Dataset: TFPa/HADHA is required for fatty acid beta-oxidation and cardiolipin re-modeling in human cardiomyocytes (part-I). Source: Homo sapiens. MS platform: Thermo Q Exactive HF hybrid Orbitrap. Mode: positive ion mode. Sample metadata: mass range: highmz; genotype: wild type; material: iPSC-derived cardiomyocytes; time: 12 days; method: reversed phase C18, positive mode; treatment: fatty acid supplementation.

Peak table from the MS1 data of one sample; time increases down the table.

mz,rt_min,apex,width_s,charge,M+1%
1631.0125,4.24,3.6e4,4,-,-
1523.0271,4.24,1.2e5,2,1,93
1499.0301,4.24,8.7e4,3,1,93
1641.4903,4.24,6.9e4,2,1,97
1641.9951,4.24,6.4e4,1,2,104
1731.9439,4.24,4.9e4,2,1,96
1728.9192,4.24,4.8e4,2,1,96
1635.9995,4.24,4.4e4,3,1,110
1629.9858,4.24,4.1e4,2,-,-
1538.8047,4.24,3.8e4,4,-,-
1647.9839,4.24,3.7e4,1,-,-
1713.4624,4.24,3.7e4,1,-,-
1655.5048,4.25,7.1e4,1,1,77
1545.0130,4.25,4.3e4,2,-,-
1244.7551,4.25,2.1e5,4,-,-
1257.7501,4.25,6.3e4,2,2,146
1644.5170,4.25,5.8e4,1,-,-
1645.0225,4.25,5.6e4,1,-,-
1684.4962,4.25,5.1e4,2,2,116
1288.2329,4.25,4.9e4,2,-,-
1286.7345,4.25,4.8e4,2,1,128
1325.9749,4.25,4.2e4,4,2,148
1651.9994,4.25,3.9e4,2,1,91
1316.2099,4.25,3.9e4,1,1,86
1685.9789,4.25,3.9e4,2,-,-
1708.9594,4.25,3.9e4,1,1,124
1377.5102,4.25,3.6e4,3,2,88
1698.0057,4.25,2.5e5,2,1,127
1300.7526,4.25,8.7e4,3,2,123
1691.9896,4.25,7.6e4,1,1,104
1698.5061,4.25,6.6e4,1,1,82
1687.0079,4.25,5.6e4,1,1,141
1676.5233,4.25,3.9e4,2,1,82
1298.2446,4.26,4.3e4,4,1,61
1733.9888,4.26,4.2e4,4,1,96
1632.0602,4.27,3.5e5,3,1,98
1243.7521,4.27,3.3e5,4,-,-
1730.5160,4.27,1.0e5,3,1,74
1719.5202,4.27,9.7e4,3,-,-
1245.7576,4.27,9.4e4,3,1,34
1731.0147,4.27,9.0e4,4,1,59
1741.5037,4.27,7.2e4,4,1,106
1372.7289,4.27,5.5e4,4,2,141
1728.5064,4.27,5.0e4,4,-,-
1712.0026,4.27,4.9e4,4,-,-
1651.1095,4.27,4.1e4,3,-,-
1344.2532,4.27,2.2e5,3,-,-
1763.5273,4.27,1.7e5,3,-,-
1344.7561,4.27,1.7e5,3,-,-
1774.5197,4.27,1.6e5,3,-,-
1777.9876,4.27,1.5e5,3,-,-
1756.0034,4.27,1.5e5,3,-,-
1787.0183,4.27,1.2e5,5,-,-
1690.0258,4.27,9.8e4,3,-,-
1775.0209,4.27,9.7e4,4,-,-
1341.7467,4.27,9.6e4,3,-,-
1668.0456,4.27,9.0e4,3,1,91
1785.5085,4.27,8.9e4,3,-,-
1330.2471,4.27,8.2e4,3,1,52
1749.0154,4.27,7.6e4,3,-,-
1477.0466,4.27,7.4e4,5,-,-
1759.0036,4.27,7.3e4,4,-,-
1482.0533,4.27,6.5e4,1,-,-
1760.5119,4.27,6.5e4,3,-,-
1769.9938,4.27,6.2e4,3,2,169
1587.0393,4.27,6.0e4,2,-,-
1334.2667,4.27,6.0e4,3,-,-
1709.5280,4.27,5.5e4,3,-,-
1714.0077,4.27,5.4e4,2,-,-
1342.2484,4.27,5.1e4,3,-,-
1609.0211,4.27,5.0e4,3,1,87
1788.9838,4.27,4.8e4,2,2,109
1813.4845,4.27,4.8e4,3,2,133
1810.9719,4.27,4.7e4,1,-,-
1319.7580,4.27,4.6e4,4,-,-
1370.7212,4.27,4.3e4,3,-,-
1749.8810,4.27,4.1e4,3,1,122
1767.9850,4.27,4.0e4,1,-,-
1697.0015,4.27,4.0e4,5,-,-
1360.2170,4.27,3.9e4,4,-,-
1790.4914,4.27,3.6e4,1,-,-
1808.9622,4.27,3.6e4,3,-,-
1707.5131,4.27,3.6e4,4,-,-
1735.4897,4.27,3.5e4,3,1,89
1727.0191,4.28,5.0e4,4,1,96
1717.5152,4.28,4.0e4,4,-,-
1835.9471,4.28,3.8e4,3,-,-
1749.5047,4.28,4.7e4,3,-,-
1795.4353,4.28,4.6e4,3,2,133
1790.9748,4.28,3.8e4,3,-,-
1751.5320,4.28,1.2e5,3,2,117
1770.9960,4.28,1.0e5,3,1,77
1780.9962,4.28,8.3e4,3,1,117
1373.7335,4.28,7.4e4,4,2,87
1737.5165,4.28,4.0e4,3,1,143
1527.0636,4.29,4.1e5,2,1,87
1735.0917,4.29,3.5e5,2,1,95
1613.0651,4.29,2.9e5,2,1,117
1657.0445,4.29,2.6e5,4,1,66
1550.0491,4.29,2.2e5,3,1,64
1762.5257,4.29,2.0e5,3,-,-
1458.0509,4.29,1.9e5,2,1,84
1634.0662,4.29,1.8e5,3,-,-
1343.7519,4.29,1.5e5,3,-,-
1757.0088,4.29,1.4e5,2,1,54
1784.5067,4.29,1.2e5,3,-,-
1773.0094,4.29,1.2e5,3,2,143
1720.5234,4.29,1.2e5,3,1,83
1345.2586,4.29,1.0e5,3,-,-
1332.7600,4.29,1.0e5,3,2,134
1649.0893,4.29,9.7e4,3,1,84
1691.0297,4.29,9.3e4,3,-,-
1340.7412,4.29,8.2e4,3,2,132
1759.5114,4.29,8.0e4,3,-,-
1781.4988,4.29,7.8e4,3,2,124
1478.0505,4.29,7.4e4,3,1,54
1563.0473,4.29,7.1e4,3,1,76
1771.5032,4.29,6.7e4,3,2,119
1767.4909,4.29,5.9e4,2,1,76
1730.0117,4.29,5.9e4,3,-,-
1483.0560,4.29,5.8e4,2,1,81
1534.0851,4.29,5.4e4,2,1,107
1814.4837,4.29,5.2e4,3,-,-
1748.0078,4.29,5.1e4,1,2,123
1726.0190,4.29,5.1e4,5,-,-
1355.9978,4.29,4.9e4,4,-,-
1796.9671,4.29,4.6e4,3,-,-
1331.2513,4.29,4.5e4,3,-,-
1318.7532,4.29,4.4e4,3,2,126
1756.5007,4.29,4.0e4,2,1,91
1623.9068,4.29,3.9e4,1,-,-
1837.9395,4.29,3.9e4,3,-,-
1725.4962,4.29,3.8e4,4,1,82
1603.0950,4.29,3.6e4,1,-,-
1723.0687,4.29,3.5e4,1,-,-
1696.5129,4.29,3.4e4,4,-,-
1635.0486,4.29,3.7e5,3,1,90
1303.9605,4.29,1.3e5,3,2,142
1553.0756,4.29,1.1e5,2,1,98
1415.8851,4.29,9.6e4,2,1,97
1280.2630,4.29,7.9e4,3,2,104
1710.0279,4.29,7.6e4,3,2,103
1843.9704,4.29,7.2e4,5,1,77
1329.7448,4.29,6.4e4,4,1,117
1575.0580,4.29,6.0e4,3,1,98
1799.9700,4.29,5.9e4,3,-,-
1713.0030,4.29,5.8e4,4,-,-
1793.9624,4.29,5.8e4,4,1,106
1778.4869,4.29,5.7e4,3,2,283
1775.5280,4.29,5.6e4,5,-,-
1750.0122,4.29,5.3e4,3,1,144
1371.2228,4.29,5.2e4,3,-,-
1764.5351,4.29,5.1e4,5,-,-
1716.5082,4.29,4.4e4,4,-,-
1708.5242,4.29,4.3e4,4,-,-
1678.5203,4.29,4.1e4,3,-,-
1349.2294,4.29,4.1e4,3,1,84
1305.9669,4.29,3.9e4,4,-,-
1356.4998,4.29,3.9e4,4,-,-
1791.9751,4.29,3.7e4,1,-,-
1277.2542,4.29,3.7e4,3,2,136
1539.6568,4.29,7.0e4,6,-,-
1714.9984,4.29,4.7e4,3,-,-
1841.9633,4.30,7.9e4,3,-,-
1305.4655,4.30,7.5e4,4,-,-
1792.9649,4.30,5.0e4,2,-,-
1800.9772,4.30,4.8e4,3,1,97
1743.5205,4.30,4.8e4,3,-,-
1838.9482,4.30,4.3e4,3,1,75
1836.9484,4.30,4.3e4,3,-,-
1747.9920,4.30,4.0e4,4,-,-
1814.9784,4.30,4.0e4,3,-,-
1815.9342,4.30,3.7e4,1,1,82
1760.0122,4.30,9.6e4,5,1,79
1702.0366,4.30,9.5e4,3,-,-
1783.0104,4.30,6.7e4,6,-,-
1750.5091,4.30,5.6e4,4,-,-
1780.4944,4.30,4.9e4,3,-,-
1354.9947,4.30,4.5e4,3,2,140
1783.5027,4.30,4.2e4,4,-,-
1812.9797,4.30,4.1e4,3,-,-
1331.7511,4.30,4.1e4,4,2,100
1761.5225,4.30,3.9e4,8,-,-
1402.2126,4.30,3.9e4,3,2,101
1772.5094,4.30,3.9e4,4,-,-
1718.5042,4.30,3.7e4,3,-,-
1820.9701,4.30,3.6e4,4,1,111
1740.5130,4.30,3.5e4,4,-,-
1786.5235,4.31,5.3e4,6,-,-
1738.0105,4.31,8.5e4,2,1,108
1356.7636,4.31,6.7e4,2,2,120
1716.0422,4.31,1.4e5,3,1,103
1345.7655,4.31,6.2e4,4,-,-
1724.0235,4.31,5.9e4,3,1,101
1804.0013,4.31,5.1e4,2,1,104
1346.2730,4.31,4.7e4,2,-,-
1788.0338,4.32,3.1e5,2,1,96
1810.0266,4.32,2.0e5,2,1,104
1703.0411,4.32,8.6e4,3,1,79
1662.0688,4.32,7.7e4,3,1,53
